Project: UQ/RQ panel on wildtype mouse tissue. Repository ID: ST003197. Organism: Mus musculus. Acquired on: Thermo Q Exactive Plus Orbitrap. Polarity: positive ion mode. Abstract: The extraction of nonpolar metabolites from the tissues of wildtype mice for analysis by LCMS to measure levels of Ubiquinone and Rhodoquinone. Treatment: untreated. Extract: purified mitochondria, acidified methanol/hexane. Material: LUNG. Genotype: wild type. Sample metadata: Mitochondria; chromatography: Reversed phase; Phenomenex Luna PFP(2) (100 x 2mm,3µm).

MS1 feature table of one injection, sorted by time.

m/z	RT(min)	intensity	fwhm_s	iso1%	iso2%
718.559	10.77	1.5e4	2	-	-
737.581	10.78	1.5e4	15	-	-
819.604	10.78	1.3e4	2	-	-
789.644	10.78	1.7e4	9	-	-
796.580	10.79	1.7e4	7	-	-
870.692	10.79	1.5e4	7	-	-
691.510	10.79	1.3e4	10	-	-
785.592	10.80	1.3e4	14	-	-
844.696	10.80	2.0e4	2	-	-
763.615	10.80	1.7e4	10	-	-
703.571	10.81	2.2e4	23	-	-
629.554	10.81	1.3e4	4	-	-
811.592	10.82	2.4e4	14	-	-
838.550	10.82	2.3e4	31	-	-
816.701	10.82	1.4e4	2	-	-
768.554	10.83	3.3e4	62	-	-
887.571	10.83	1.9e4	9	-	-
844.698	10.83	1.5e4	3	-	-
870.696	10.83	1.4e4	5	-	-
787.598	10.84	3.1e4	34	-	-
814.548	10.85	1.8e4	14	-	-
819.596	10.85	1.5e4	13	-	-
834.625	10.85	2.0e4	7	-	-
771.508	10.86	1.7e4	22	-	-
816.707	10.87	1.7e4	6	-	-
770.502	10.87	3.0e4	48	-	-
718.543	10.88	1.8e4	10	-	-
887.567	10.88	1.7e4	7	-	-
787.596	10.91	2.7e4	4	-	-
844.696	10.91	1.6e4	1	-	-
844.699	10.94	1.4e4	2	-	-
796.575	10.94	1.4e4	4	-	-
816.706	10.94	1.6e4	4	-	-
681.485	10.95	1.5e4	26	-	-
814.545	10.96	1.6e4	3	-	-
737.575	10.96	1.3e4	9	-	-
787.594	10.96	2.5e4	1	-	-
834.624	10.96	1.6e4	2	-	-
804.448	10.97	1.7e4	9	-	-
805.448	10.98	1.4e4	8	-	-
816.702	10.99	1.4e4	1	-	-
814.551	10.99	1.4e4	4	-	-
787.595	11.01	2.6e4	3	-	-
796.573	11.02	1.5e4	2	-	-
763.612	11.05	1.3e4	5	-	-
787.596	11.05	2.9e4	3	-	-
837.531	11.05	2.4e4	1	-	-
793.566	11.06	1.5e4	6	-	-
737.578	11.06	1.4e4	6	-	-
844.675	11.06	1.3e4	4	-	-
834.623	11.06	1.8e4	5	-	-
816.708	11.06	1.6e4	7	-	-
844.697	11.08	1.5e4	7	-	-
709.511	11.08	1.7e4	70	-	-
887.569	11.09	2.0e4	21	-	-
793.573	11.10	1.3e4	3	-	-
814.548	11.11	1.6e4	6	-	-
702.544	11.11	1.6e4	1	-	-
834.623	11.11	1.5e4	1	-	-
870.691	11.11	1.3e4	10	-	-
780.571	11.12	1.8e4	12	-	-
763.611	11.13	1.6e4	6	-	-
703.572	11.13	1.9e4	9	-	-
834.625	11.13	1.8e4	11	-	-
811.591	11.14	1.9e4	8	-	-
787.614	11.14	2.6e4	9	-	-
844.697	11.15	1.4e4	1	-	-
789.642	11.15	1.6e4	26	-	-
785.591	11.16	1.5e4	19	-	-
771.508	11.17	1.6e4	18	-	-
811.599	11.19	2.0e4	4	-	-
780.566	11.19	1.7e4	2	-	-
844.696	11.19	1.6e4	2	-	-
787.596	11.19	2.7e4	2	-	-
793.570	11.20	1.4e4	4	-	-
703.572	11.20	1.8e4	5	-	-
763.613	11.20	1.4e4	1	-	-
718.539	11.21	2.0e4	21	-	-
780.574	11.22	1.8e4	6	-	-
814.550	11.23	1.7e4	9	-	-
844.677	11.25	1.4e4	4	-	-
834.603	11.26	1.3e4	2	-	-
788.519	11.26	1.3e4	1	-	-
778.570	11.28	1.4e4	13	-	-
789.643	11.28	1.7e4	4	-	-
746.570	11.29	2.5e4	1	48	-
763.612	11.30	1.6e4	14	-	-
796.544	11.31	1.6e4	6	-	-
834.603	11.31	1.4e4	1	-	-
811.591	11.33	1.8e4	9	-	-
814.547	11.34	1.5e4	5	-	-
789.632	11.34	1.4e4	1	-	-
752.556	11.36	2.2e4	2	-	-
778.566	11.36	1.3e4	7	-	-
771.515	11.36	1.5e4	9	-	-
747.578	11.36	1.3e4	2	-	-
814.697	11.37	2.0e4	4	-	-
746.569	11.38	2.8e4	4	-	-
718.543	11.38	2.1e4	5	32	-
746.584	11.39	2.7e4	1	-	-
780.574	11.39	1.7e4	9	-	-
787.614	11.41	2.5e4	3	-	-
628.528	11.41	1.5e4	1	-	-
778.571	11.43	1.3e4	1	-	-
844.696	11.43	1.6e4	7	-	-
787.596	11.44	3.0e4	3	-	-
746.586	11.45	2.7e4	1	-	-
703.567	11.47	1.7e4	2	-	-
763.605	11.47	1.6e4	2	-	-
834.624	11.48	1.5e4	2	-	-
811.602	11.49	1.6e4	2	-	-
